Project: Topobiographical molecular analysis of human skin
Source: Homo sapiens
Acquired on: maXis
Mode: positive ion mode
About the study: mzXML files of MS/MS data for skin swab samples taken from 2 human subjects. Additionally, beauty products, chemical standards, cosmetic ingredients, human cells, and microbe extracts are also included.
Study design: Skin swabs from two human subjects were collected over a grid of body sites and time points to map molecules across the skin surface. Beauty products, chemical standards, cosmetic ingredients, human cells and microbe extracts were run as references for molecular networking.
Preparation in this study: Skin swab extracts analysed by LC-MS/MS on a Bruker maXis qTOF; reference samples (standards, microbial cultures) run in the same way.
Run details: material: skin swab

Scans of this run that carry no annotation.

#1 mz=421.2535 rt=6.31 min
112.089/5
141.113/10
167.988/4
193.012/4
212.992/4
245.195/5
275.154/4
285.245/4
319.282/5
320.283/4
328.305/4
341.266/100
342.164/4
342.272/19
343.273/13
363.958/4
401.200/4
419.197/4

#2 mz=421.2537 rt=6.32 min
112.092/7
134.088/7
141.112/11
180.090/7
209.081/8
223.790/7
239.147/14
261.110/7
331.214/7
339.393/7
341.267/100
342.269/14
343.275/11
365.127/7
368.192/8
399.080/6
418.273/7
419.170/7

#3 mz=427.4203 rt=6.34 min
95.083/4
110.971/5
111.111/4
121.104/5
165.094/5
165.125/5
209.185/4
257.093/5
286.694/4
318.189/5
324.326/100
324.383/5
325.330/33
326.322/7
362.185/5
362.949/5
365.119/5
411.380/4

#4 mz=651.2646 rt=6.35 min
119.047/8
135.121/8
144.085/8
147.106/7
184.009/8
283.187/8
337.105/100
337.151/8
338.108/20
339.160/20
340.154/8
353.220/7
443.296/8
471.727/8
482.201/8
608.633/8
648.343/8
649.359/8

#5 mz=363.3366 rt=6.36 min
105.032/36
106.038/19
163.076/100
164.078/62
165.081/19
177.108/32
193.100/19
195.122/35
197.013/19
201.050/18
205.010/19
217.192/19
234.057/25
240.067/18
241.208/21
321.203/19
323.081/25
347.281/20

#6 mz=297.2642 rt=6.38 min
141.125/7
142.135/5
149.095/5
150.136/7
163.148/7
167.106/5
169.158/21
183.138/100
184.141/14
185.157/4
225.226/5
233.223/9
251.236/49
252.242/27
257.247/7
261.220/5
279.234/10
280.238/6

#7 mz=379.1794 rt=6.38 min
105.030/54
105.073/56
109.100/49
127.146/59
227.059/49
261.145/62
283.207/56
283.743/62
320.064/51
337.106/49
339.163/100
351.167/56
356.144/67
360.264/44
377.223/41

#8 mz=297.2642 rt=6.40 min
121.099/35
123.123/13
141.126/14
149.096/13
153.090/15
153.128/39
161.093/14
169.157/26
170.160/12
183.138/100
184.139/17
233.226/19
243.208/17
251.238/71
252.240/29
257.248/12
261.221/24
279.234/84

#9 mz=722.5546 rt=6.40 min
106.852/21
133.093/23
155.070/20
156.075/18
174.136/18
183.085/20
299.197/18
305.781/20
337.110/25
365.132/100
379.153/61
380.155/28
420.198/19
439.215/21
511.215/20
577.319/19
705.484/29
706.473/40

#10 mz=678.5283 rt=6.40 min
124.083/5
149.134/5
230.159/5
243.095/5
319.175/5
325.196/5
335.260/5
337.103/47
338.106/13
339.111/9
341.690/5
349.175/14
365.135/100
366.139/26
367.148/10
379.152/7
386.139/6
661.453/8

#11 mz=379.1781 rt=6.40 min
141.113/79
163.087/92
183.039/83
195.120/79
203.189/96
213.039/96
233.082/79
257.116/75
265.216/83
315.146/88
337.109/83
359.294/92
361.307/96
363.290/71
372.147/83
377.285/83
377.300/75
377.351/100

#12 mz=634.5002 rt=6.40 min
105.073/12
133.085/11
155.090/9
164.969/10
199.123/9
211.131/10
298.753/10
305.847/12
319.227/13
337.103/100
338.109/27
428.279/11
491.290/12
523.580/10
577.104/11
617.426/35
618.435/10
632.021/10

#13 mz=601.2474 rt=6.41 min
105.034/16
133.085/14
155.097/10
163.069/17
177.114/15
188.104/10
232.123/10
243.151/10
256.179/11
261.110/26
333.212/10
365.135/100
366.134/14
386.213/10
461.258/12
475.765/10
542.919/12
593.918/16

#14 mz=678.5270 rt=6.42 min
107.088/4
124.082/4
149.058/9
221.137/6
247.207/7
248.206/4
265.206/4
337.104/50
338.104/19
339.107/5
341.124/5
365.136/100
366.137/15
367.145/5
379.153/8
548.022/7
661.456/19
662.457/14

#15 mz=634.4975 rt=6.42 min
132.079/22
133.082/22
177.116/32
188.102/22
221.137/30
247.208/39
291.226/35
315.163/25
316.237/24
335.255/26
337.103/87
338.111/36
492.296/29
516.276/23
575.810/23
617.425/100
618.433/44
631.352/26

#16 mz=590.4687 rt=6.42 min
133.086/42
147.115/26
164.109/28
177.112/41
221.137/38
251.244/25
263.176/25
291.228/26
296.188/27
335.262/32
343.762/26
447.266/26
448.267/30
477.280/26
503.302/39
573.397/100
574.409/57
588.376/38

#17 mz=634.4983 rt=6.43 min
131.068/19
133.088/25
177.112/21
188.101/14
222.141/17
247.208/18
265.165/30
296.859/14
309.199/16
335.253/22
337.105/46
365.137/18
395.205/16
492.293/18
614.400/15
617.423/100
618.429/28
619.430/24

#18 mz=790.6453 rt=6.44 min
145.101/54
161.120/54
177.103/48
181.102/52
227.107/50
230.149/50
249.046/44
316.301/60
337.101/69
365.136/46
475.227/52
497.178/46
511.300/46
549.245/46
773.561/88
774.561/48
786.417/48
788.568/100

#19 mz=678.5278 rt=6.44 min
133.086/3
154.079/4
177.116/3
215.142/4
309.202/3
335.849/3
337.104/41
338.109/13
342.767/3
363.250/5
365.135/100
366.137/24
367.139/3
402.217/3
527.304/3
661.443/4
662.446/3
672.700/3

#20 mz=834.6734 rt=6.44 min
186.124/22
241.217/22
258.133/21
265.165/21
268.203/21
271.155/23
397.259/25
490.238/25
532.916/23
538.937/21
648.295/25
673.107/24
739.475/22
743.281/22
751.533/23
784.399/21
817.596/32
832.595/100

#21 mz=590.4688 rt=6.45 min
117.074/15
121.063/18
133.084/25
144.076/12
177.110/16
210.118/25
265.157/13
309.079/12
316.212/12
320.751/12
337.092/17
394.229/13
405.241/12
448.256/16
493.324/12
573.399/100
574.405/25
575.392/13

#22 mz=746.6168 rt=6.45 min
117.051/29
127.151/40
129.075/33
133.084/46
146.121/33
221.140/40
258.162/29
296.202/34
298.743/29
401.220/36
547.757/33
591.343/29
675.250/30
713.356/29
726.630/29
727.493/42
729.534/65
744.538/100

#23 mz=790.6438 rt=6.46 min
105.073/36
146.025/30
171.116/29
215.136/41
221.148/46
233.071/42
243.002/29
264.171/29
265.165/30
319.225/29
433.251/30
445.244/34
447.311/29
466.293/30
591.368/30
636.513/34
775.559/45
788.575/100

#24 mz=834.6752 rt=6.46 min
105.033/62
157.100/62
265.160/95
269.279/65
304.087/62
365.134/68
459.271/84
483.297/73
514.294/65
531.241/95
648.042/62
699.237/84
712.517/62
724.408/62
777.342/62
817.579/68
832.572/100
832.619/76

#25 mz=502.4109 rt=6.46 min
121.069/13
135.116/11
147.082/13
177.112/17
239.146/22
245.170/11
255.975/12
273.218/15
291.229/11
335.259/14
359.205/24
360.207/35
407.337/100
408.341/27
424.363/31
425.365/22
485.347/39
486.349/36

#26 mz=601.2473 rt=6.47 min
133.087/26
163.076/24
177.111/27
199.120/29
230.261/20
233.079/41
261.106/29
265.164/23
301.212/35
342.765/19
365.138/100
366.143/18
502.813/55
547.326/18
593.908/75
594.412/32
597.898/45
598.399/32

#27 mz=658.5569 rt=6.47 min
131.073/16
133.084/25
161.044/19
177.110/22
188.102/17
221.138/15
275.164/18
309.195/16
315.280/21
365.137/61
382.732/17
407.305/16
447.273/16
626.883/17
639.461/18
641.479/100
642.492/19
656.497/56

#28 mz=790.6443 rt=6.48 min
210.103/30
219.124/56
241.220/33
309.183/30
344.164/31
365.137/28
399.251/28
462.138/27
481.939/34
537.387/36
573.413/29
591.363/31
612.310/33
626.654/29
627.272/33
773.548/51
774.580/49
788.570/100

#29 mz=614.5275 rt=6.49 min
111.115/17
133.088/21
210.118/14
221.139/46
257.208/15
309.195/15
320.752/17
337.106/25
404.161/14
415.251/24
435.253/16
513.286/14
556.278/18
582.355/19
595.438/21
597.456/100
598.462/39
612.467/71

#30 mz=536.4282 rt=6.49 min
110.037/21
122.066/20
133.086/38
177.111/27
221.135/34
261.111/32
333.189/19
431.713/18
436.777/29
437.299/27
519.371/23
527.875/100
528.375/99
528.888/31
530.347/54
530.855/36
534.336/37
534.838/47

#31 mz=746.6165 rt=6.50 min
123.121/33
124.084/36
163.082/33
177.113/59
221.163/32
361.190/35
365.134/44
401.163/40
451.860/41
453.222/35
547.341/50
548.343/37
656.916/36
728.528/40
729.531/62
730.522/42
743.528/41
744.549/100

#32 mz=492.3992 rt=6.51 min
117.094/7
133.088/12
177.113/13
221.135/15
320.758/8
377.212/10
384.736/10
392.750/12
395.945/7
463.104/7
473.296/10
483.850/100
484.351/71
484.852/14
486.324/45
486.832/28
490.306/25
490.803/21

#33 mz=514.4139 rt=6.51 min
133.085/24
145.106/11
199.123/17
221.137/13
243.148/10
397.244/13
414.754/15
417.240/18
486.319/13
494.319/17
505.860/100
506.363/57
506.874/15
508.337/39
508.846/16
512.324/19
512.419/16
512.818/12

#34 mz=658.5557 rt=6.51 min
128.065/16
133.089/38
177.110/39
221.135/38
292.103/19
297.185/17
300.192/30
309.189/21
353.217/31
365.134/34
401.160/34
415.241/22
459.276/22
639.464/30
641.484/100
642.485/44
643.505/23
656.488/40

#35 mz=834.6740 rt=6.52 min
117.072/34
263.202/37
293.171/39
362.980/34
383.086/34
441.255/37
551.309/34
576.588/37
583.277/34
586.258/35
586.735/38
607.594/34
610.616/39
625.295/35
625.774/38
805.376/44
817.587/100
818.597/42

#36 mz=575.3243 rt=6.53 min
105.036/65
142.936/55
149.057/67
163.075/100
166.092/32
177.113/31
193.083/34
261.111/59
265.146/29
283.159/29
337.104/65
365.267/28
451.295/30
455.336/62
480.339/26
491.339/50
494.300/28
573.395/42

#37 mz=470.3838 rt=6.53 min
133.083/17
177.111/12
233.079/11
362.225/11
370.738/12
371.236/11
373.216/17
451.361/16
452.380/8
453.318/10
461.835/100
462.336/42
462.837/22
464.313/45
464.817/10
468.301/21
468.386/25
468.800/29

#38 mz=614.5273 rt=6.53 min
133.083/35
134.090/23
141.162/22
175.095/28
177.111/75
199.126/22
221.134/52
223.158/28
269.207/24
271.266/48
337.113/35
345.242/28
415.254/79
527.315/30
579.332/23
597.457/100
598.470/43
612.465/74

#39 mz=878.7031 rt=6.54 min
109.100/33
131.067/38
265.165/53
271.276/33
312.030/42
315.281/33
334.207/32
353.848/31
370.087/42
371.151/40
441.322/31
548.981/32
563.023/32
647.759/40
668.015/35
859.606/32
861.612/100
862.638/67

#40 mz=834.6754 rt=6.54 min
133.085/65
161.116/28
177.112/24
195.114/24
202.083/23
221.137/27
265.156/23
265.178/25
271.266/52
286.129/21
286.163/21
315.293/28
353.208/21
427.144/25
817.592/100
818.597/63
819.594/41
832.596/28

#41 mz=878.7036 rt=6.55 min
103.053/38
119.082/42
131.073/40
133.087/57
177.116/43
221.137/50
278.104/37
309.184/37
459.338/38
477.054/37
491.405/37
629.285/37
667.497/38
701.132/38
816.059/43
831.857/42
861.604/98
862.636/100

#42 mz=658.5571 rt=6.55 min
133.085/43
177.113/37
221.140/37
265.166/11
268.199/11
271.259/11
315.288/18
316.290/20
459.274/26
524.145/11
590.358/13
626.381/13
640.427/17
641.482/100
642.479/69
643.485/15
656.489/24
656.917/16

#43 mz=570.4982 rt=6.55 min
117.087/13
133.086/18
154.096/14
159.082/15
199.130/15
221.141/20
265.164/20
315.285/29
353.220/17
371.228/35
372.234/21
450.787/13
480.513/13
549.838/14
551.415/17
553.432/100
554.434/33
568.448/44

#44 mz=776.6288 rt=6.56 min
133.087/43
175.105/19
177.111/79
213.217/21
221.138/23
227.237/21
257.242/37
272.263/19
353.218/36
397.243/43
439.190/15
574.404/16
587.641/16
591.357/35
759.548/100
760.552/49
773.563/37
774.565/57

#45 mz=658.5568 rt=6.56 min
109.100/23
133.090/29
177.111/33
183.212/23
213.094/29
221.141/50
265.169/41
299.242/37
397.245/29
400.671/28
459.275/46
538.342/25
560.352/24
561.393/38
626.379/36
637.894/25
641.482/100
642.487/86

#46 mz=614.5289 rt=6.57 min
113.131/10
133.087/39
177.112/22
189.045/13
221.138/20
265.161/19
272.266/11
311.194/10
315.286/33
337.109/13
415.251/27
416.262/12
582.869/20
597.457/100
598.462/33
599.459/17
611.378/13
612.471/18

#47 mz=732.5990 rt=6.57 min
133.087/40
177.112/40
221.139/17
222.138/16
227.239/20
257.245/15
271.264/18
301.267/15
309.189/24
315.283/20
327.211/25
547.340/26
548.327/19
628.463/17
715.519/100
716.529/32
729.536/24
730.537/47

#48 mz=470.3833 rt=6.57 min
133.085/11
141.165/6
225.752/6
315.287/9
362.226/12
370.735/13
371.233/10
373.209/10
453.826/7
461.835/100
462.337/49
462.837/15
464.310/29
464.426/7
464.808/20
465.317/11
468.275/6
468.390/7

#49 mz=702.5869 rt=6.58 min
133.084/10
163.075/10
177.114/16
221.136/20
223.149/7
227.234/8
265.165/9
309.188/8
315.286/11
337.108/9
343.158/9
344.146/8
353.213/11
365.134/21
459.280/10
503.312/10
685.509/100
686.516/52

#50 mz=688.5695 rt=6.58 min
117.091/13
133.086/34
177.113/39
189.126/15
221.137/24
257.245/17
265.164/13
271.263/20
301.272/13
309.193/14
315.289/12
353.219/24
397.246/19
671.492/100
672.498/48
682.476/12
685.508/36
686.513/21

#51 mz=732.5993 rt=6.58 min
133.084/82
169.202/21
177.113/49
179.125/22
221.140/33
265.165/22
271.263/34
277.153/21
301.266/28
395.217/22
417.078/22
441.272/32
503.314/28
715.519/100
716.521/66
717.550/23
729.535/92
730.540/54

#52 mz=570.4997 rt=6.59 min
117.089/8
133.085/27
177.112/15
221.137/15
243.148/11
265.162/20
309.189/10
315.286/11
327.201/11
371.227/35
372.224/11
470.251/10
538.333/10
538.833/9
549.317/10
553.432/100
554.433/38
568.439/9

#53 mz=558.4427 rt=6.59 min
102.067/10
133.084/54
144.073/10
177.111/19
243.148/11
289.164/12
333.188/20
450.272/13
458.784/19
461.254/10
472.285/11
527.880/16
549.888/100
550.391/70
550.895/23
552.368/34
552.865/13
556.438/14

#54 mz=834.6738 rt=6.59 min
117.087/21
133.086/44
177.115/33
181.038/23
221.148/24
271.257/20
315.289/25
365.861/20
439.123/19
485.298/19
573.294/20
767.744/19
785.536/19
816.594/20
817.587/100
818.592/33
831.519/20
832.866/20

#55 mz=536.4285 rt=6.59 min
102.070/6
133.086/28
177.112/12
221.138/6
303.141/7
317.707/8
337.109/8
373.787/6
436.776/11
437.271/10
439.251/7
439.750/8
527.876/100
528.380/52
528.881/11
529.391/7
530.349/26
530.851/21

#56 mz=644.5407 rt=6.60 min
133.085/30
177.111/11
221.136/16
257.249/8
265.162/7
271.263/8
283.175/9
301.273/9
309.190/9
315.298/6
365.139/9
459.277/25
627.467/100
628.472/41
629.480/11
637.935/7
641.480/6
642.488/11

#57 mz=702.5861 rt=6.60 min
117.094/12
133.086/30
183.210/15
221.136/16
265.164/15
315.285/36
327.204/14
365.133/32
371.226/13
397.257/12
415.251/13
503.307/32
597.454/17
605.428/76
606.429/34
685.508/100
686.512/48
687.510/18

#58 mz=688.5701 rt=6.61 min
133.086/68
134.091/43
175.095/36
183.213/36
221.140/51
263.148/47
265.167/61
301.274/44
387.289/34
397.243/39
423.204/34
503.301/51
605.416/49
606.413/45
671.496/100
672.486/60
685.510/95
686.511/77

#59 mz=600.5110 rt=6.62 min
117.087/7
133.086/32
177.112/27
213.217/8
221.139/22
227.237/10
257.247/27
266.170/8
301.273/17
309.194/13
365.130/17
415.252/13
416.258/16
502.811/8
583.441/100
584.448/28
585.443/12
597.455/16

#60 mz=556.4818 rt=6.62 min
113.131/9
133.087/23
177.112/14
221.139/11
257.246/16
265.164/7
301.272/11
302.281/5
309.191/6
327.203/6
371.229/18
372.230/4
458.793/6
495.389/5
539.414/100
540.419/29
541.420/8
553.427/8

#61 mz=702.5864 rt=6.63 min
105.033/11
133.085/18
177.112/10
221.140/9
265.166/8
271.262/7
283.182/8
309.183/10
315.287/10
316.292/7
365.141/12
503.300/8
605.425/20
606.423/11
641.486/10
685.509/100
686.517/30
687.514/11

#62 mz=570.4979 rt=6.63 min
111.115/4
133.085/20
177.112/13
221.136/11
227.239/4
265.167/6
271.263/9
272.267/5
315.287/7
327.201/4
337.096/4
371.228/35
372.234/4
465.380/4
553.430/100
554.435/31
555.438/11
560.350/4

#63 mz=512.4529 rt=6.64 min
133.085/26
177.112/19
213.218/7
221.138/15
257.248/14
265.164/6
283.171/4
301.274/12
327.200/21
328.207/5
406.248/17
407.336/5
451.362/4
495.389/100
496.391/28
497.393/5
497.855/5
509.402/6

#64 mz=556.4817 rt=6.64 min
133.087/38
162.121/11
177.114/20
183.210/14
213.217/16
221.137/37
257.246/17
265.166/18
301.270/14
309.193/12
371.229/50
450.267/11
458.787/23
539.416/100
540.416/28
549.887/14
553.426/18
554.434/18

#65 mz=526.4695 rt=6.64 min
113.132/3
125.131/3
133.088/15
177.112/14
221.136/6
227.239/6
265.161/3
271.264/10
283.173/4
309.194/3
315.290/10
327.201/39
328.202/7
403.339/3
509.405/100
510.406/30
511.410/6
524.311/3

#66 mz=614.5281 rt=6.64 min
131.071/4
133.085/21
173.151/4
177.112/16
221.137/8
227.233/4
265.167/4
271.261/4
309.187/9
315.287/13
337.102/10
371.224/4
415.253/31
416.259/10
553.429/6
597.455/100
598.462/34
599.464/10

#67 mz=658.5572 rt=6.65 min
89.061/5
117.094/5
133.086/18
177.111/11
183.210/9
219.118/5
221.140/5
265.166/5
271.268/7
315.290/7
354.222/5
415.263/10
459.282/17
460.279/7
553.427/7
641.482/100
642.485/34
643.490/10

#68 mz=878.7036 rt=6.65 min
133.087/29
147.062/13
177.111/17
221.132/19
227.230/16
257.115/13
265.171/14
276.198/12
300.161/12
397.252/12
469.330/12
674.894/14
781.525/21
861.615/100
861.716/12
862.619/16
863.628/12
864.616/13

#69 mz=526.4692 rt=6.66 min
117.090/3
133.085/24
177.112/19
183.210/6
221.139/7
265.162/6
266.165/4
271.262/6
284.175/3
315.287/6
316.292/4
327.201/46
328.201/7
421.356/2
465.375/4
509.404/100
510.406/30
511.410/4

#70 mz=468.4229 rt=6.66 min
133.085/23
177.112/12
183.212/6
199.126/6
213.221/5
221.140/14
243.149/5
257.248/15
265.165/9
283.175/27
301.273/7
362.219/11
362.723/6
363.311/5
370.732/8
428.260/6
451.362/100
452.366/28

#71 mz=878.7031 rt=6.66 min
112.077/20
133.084/42
183.208/32
185.128/22
221.138/26
304.996/20
367.338/30
441.274/27
462.754/21
571.943/21
781.527/42
795.547/29
796.539/22
811.493/22
861.615/100
862.618/71
862.757/23
864.640/25

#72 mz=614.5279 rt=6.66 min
133.086/16
134.090/5
177.111/21
183.209/7
221.139/14
240.116/5
265.161/13
271.262/6
309.183/6
315.289/15
337.105/7
353.215/11
415.254/31
416.259/10
509.408/8
597.456/100
598.459/40
599.466/12

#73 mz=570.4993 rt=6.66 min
127.147/4
133.087/17
134.091/4
177.111/8
183.211/6
221.139/9
265.166/7
271.260/9
309.186/4
315.290/7
327.201/6
371.225/45
372.235/5
465.382/5
509.405/9
553.431/100
554.435/33
555.438/8

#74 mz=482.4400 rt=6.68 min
133.087/20
177.112/13
183.210/4
184.212/6
227.234/6
265.163/4
271.262/10
283.175/72
284.179/11
315.287/9
377.325/5
450.286/6
450.779/4
461.775/4
462.275/4
465.379/100
466.380/26
467.382/5
